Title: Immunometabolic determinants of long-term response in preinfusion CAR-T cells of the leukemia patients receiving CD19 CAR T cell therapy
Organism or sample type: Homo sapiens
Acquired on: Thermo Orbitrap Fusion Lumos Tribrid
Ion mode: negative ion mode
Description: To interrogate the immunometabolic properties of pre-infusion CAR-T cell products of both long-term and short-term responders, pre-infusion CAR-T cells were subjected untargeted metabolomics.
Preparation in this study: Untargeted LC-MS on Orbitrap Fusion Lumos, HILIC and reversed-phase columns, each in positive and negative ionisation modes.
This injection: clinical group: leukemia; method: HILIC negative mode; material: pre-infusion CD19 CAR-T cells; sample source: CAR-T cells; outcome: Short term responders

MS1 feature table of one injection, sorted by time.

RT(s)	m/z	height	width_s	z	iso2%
444	142.041	7.7e4	42	-	-
444	141.027	3.7e4	4	-	-
445	141.010	9.7e4	11	-	-
445	125.043	4.4e4	9	-	-
445	194.940	5.8e4	40	-	-
445	176.929	3.4e4	30	-	-
446	440.895	6.0e4	24	-	-
446	500.916	5.6e4	21	-	-
446	101.024	1.6e5	13	-	-
446	116.035	1.2e5	53	-	-
446	165.075	9.6e4	102	-	-
446	358.892	8.0e4	25	-	-
446	157.971	3.9e4	15	-	-
446	202.074	2.9e4	8	-	-
446	202.019	2.8e4	7	-	-
447	91.030	1.4e5	9	-	-
447	119.947	5.1e4	22	-	-
447	418.967	4.6e4	26	-	-
447	276.943	1.7e5	39	-	-
447	98.025	1.4e5	11	-	-
447	108.013	5.0e4	5	-	-
447	190.015	4.9e4	6	-	-
447	478.934	3.9e4	19	-	-
447	436.869	3.3e4	14	-	-
449	202.058	2.4e5	4	-	-
450	257.028	1.8e5	3	-	-
450	131.035	1.7e5	77	-	-
450	300.992	1.3e5	3	-	-
450	418.913	1.1e5	28	-	-
450	279.010	1.1e5	4	-	-
450	336.964	9.8e4	40	-	-
450	139.001	9.6e4	3	-	-
450	236.999	6.2e4	4	-	-
450	215.017	6.1e4	4	-	-
450	243.012	2.8e4	3	-	-
451	115.040	2.1e5	4	-	-
451	175.025	1.3e5	8	-	-
451	103.004	1.3e5	3	-	-
451	442.949	3.2e4	24	-	-
452	360.946	4.6e4	27	-	-
453	156.991	7.4e4	54	-	-
454	202.090	3.0e5	4	-	-
454	133.014	1.6e5	4	-	-
454	202.100	1.3e5	3	-	-
454	202.037	4.5e4	8	-	-
454	121.030	1.8e5	37	-	-
454	129.056	1.8e5	11	-	-
456	112.999	2.8e5	33	-	-
456	88.040	6.8e4	11	-	-
456	141.025	5.8e4	6	-	-
456	496.835	3.2e4	28	-	-
457	212.054	4.7e4	9	-	-
458	130.051	1.4e5	10	-	-
459	116.929	1.3e5	32	-	-
459	202.042	5.5e4	4	-	-
459	202.049	3.6e4	4	-	-
460	175.025	8.9e4	4	-	-
460	141.024	6.5e4	2	-	-
461	202.059	1.0e5	9	-	-
462	202.089	2.7e5	3	-	-
462	141.023	1.1e5	5	-	-
462	202.476	5.3e4	9	-	-
463	336.910	1.6e5	31	-	-
463	396.931	1.1e5	31	1	-
463	139.001	9.4e4	6	-	-
463	278.997	7.7e4	31	-	-
463	141.023	5.8e4	8	-	-
463	133.014	2.6e5	4	-	-
463	175.025	2.2e5	2	-	-
463	257.028	2.0e5	4	-	-
463	98.025	1.4e5	20	-	-
463	99.009	1.0e5	7	-	-
463	474.854	6.6e4	22	-	-
463	255.961	4.4e4	41	-	-
463	273.023	3.6e4	5	-	-
464	254.906	1.2e5	32	-	-
464	456.843	4.5e4	27	1	-
465	516.810	3.5e4	21	-	-
465	86.025	3.2e4	27	-	-
465	202.096	2.0e5	2	-	-
465	91.030	1.5e5	12	-	-
465	103.004	1.5e5	4	-	-
465	202.473	1.1e5	5	-	-
465	338.964	1.1e5	32	-	-
465	414.887	9.1e4	31	-	-
465	118.023	7.9e4	4	-	-
465	202.038	7.3e4	9	-	-
465	202.113	6.5e4	2	-	-
465	202.020	5.7e4	5	-	-
465	328.959	5.2e4	29	-	-
465	438.923	4.7e4	26	-	-
465	337.910	3.3e4	32	-	-
467	129.056	1.6e5	3	-	-
467	193.065	2.6e5	5	1	-
467	396.876	6.0e4	29	-	-
468	202.042	4.8e4	2	-	-
468	211.000	3.1e4	25	-	-
470	133.014	3.0e5	5	-	-
470	103.004	2.2e5	6	-	-
470	175.025	1.9e5	5	-	-
470	72.993	1.7e5	10	-	-
470	202.045	6.4e4	6	-	-
470	286.951	3.8e4	51	-	-
470	358.975	3.6e4	42	-	-
471	121.044	2.6e5	37	-	-
471	115.040	2.3e5	23	-	-
471	87.009	1.9e5	47	-	-
471	85.029	5.9e4	14	-	-
472	200.055	6.7e4	7	-	-
472	73.029	3.0e5	11	-	-
472	118.051	2.7e5	10	-	-
472	99.009	1.3e5	5	-	-
472	292.016	4.9e4	11	-	-
473	91.030	1.3e5	2	-	-
473	132.030	3.3e4	17	-	-
473	172.036	1.4e5	6	-	-
473	76.970	9.6e4	84	-	-
473	459.136	9.1e4	2	-	-
473	399.114	5.5e4	3	-	-
473	587.119	3.1e4	9	-	-
474	371.119	2.4e5	29	-	-
474	374.094	1.7e5	27	-	-
474	124.004	3.7e4	43	-	-
474	484.136	8.8e4	8	1	-
475	112.999	2.7e5	3	-	-
475	116.929	1.5e5	32	-	-
475	683.226	2.6e5	7	1	-
475	202.099	1.8e5	3	-	-
475	505.115	1.7e5	9	1	-
475	460.167	1.6e5	6	1	-
475	461.043	1.4e5	8	1	-
475	202.037	1.1e5	6	-	-
475	202.476	1.1e5	4	-	-
475	201.687	1.0e5	5	-	-
475	415.109	1.0e5	8	-	-
475	403.135	9.7e4	7	-	-
475	202.042	7.4e4	9	-	-
475	565.136	6.9e4	8	-	-
475	387.115	6.2e4	8	-	-
475	765.229	6.2e4	6	-	-
475	89.814	4.7e4	17	-	-
475	344.117	4.7e4	8	-	-
475	383.065	4.4e4	8	-	-
475	539.020	4.4e4	8	-	-
475	579.012	3.4e4	7	-	-
475	425.118	3.2e4	7	-	-
475	85.277	2.8e4	8	-	-
476	129.056	1.8e5	10	-	-
476	202.102	9.9e4	12	-	-
476	465.068	3.3e4	8	-	-
476	430.121	2.8e4	7	-	-
476	202.474	1.5e5	6	-	-
476	453.123	4.6e4	29	-	-
477	99.009	8.2e4	3	-	-
478	288.996	9.5e4	51	-	-
478	341.128	8.0e4	7	-	-
478	406.109	6.2e4	8	-	-
478	202.109	5.8e4	8	-	-
478	705.208	5.0e4	6	1	-
478	455.102	4.9e4	7	-	-
478	202.115	3.1e4	4	-	-
478	653.215	2.8e4	7	-	-
478	124.122	3.0e5	3	-	-
479	112.999	2.7e5	4	-	-
479	121.030	2.1e5	47	-	-
479	116.025	2.0e5	9	-	-
479	424.116	1.2e5	9	-	-
479	417.125	1.2e5	8	-	-
479	439.086	7.5e4	8	-	-
479	341.084	7.2e4	8	-	-
479	483.079	5.5e4	9	-	-
479	363.091	5.1e4	8	-	-
479	455.050	4.1e4	7	-	-
479	372.123	4.0e4	29	-	-
479	479.053	3.5e4	7	-	-
479	537.053	3.2e4	7	-	-
479	202.058	3.0e5	10	-	-
479	129.056	1.6e5	7	-	-
479	201.683	1.4e5	10	-	-
479	201.352	8.4e4	7	-	-
479	178.291	8.1e4	3	-	-
479	202.809	7.6e4	7	-	-
479	543.046	3.9e4	8	-	-
480	73.029	3.3e5	2	-	-
480	175.025	1.7e5	4	-	-
480	257.028	1.3e5	5	-	-
480	99.009	1.1e5	23	-	-
480	139.001	8.1e4	3	-	-
480	459.136	7.2e4	7	-	-
480	202.106	6.9e4	14	-	-
480	189.040	4.6e4	6	-	-
480	481.117	4.3e4	4	-	-
480	145.014	4.2e4	4	-	-
480	279.010	4.2e4	5	-	-
480	433.120	4.0e4	9	-	-
480	132.030	3.2e4	4	-	-
480	101.024	1.9e5	25	-	-
480	72.993	1.7e5	6	-	-
480	113.024	1.6e5	37	-	-
480	74.025	9.3e4	19	-	-
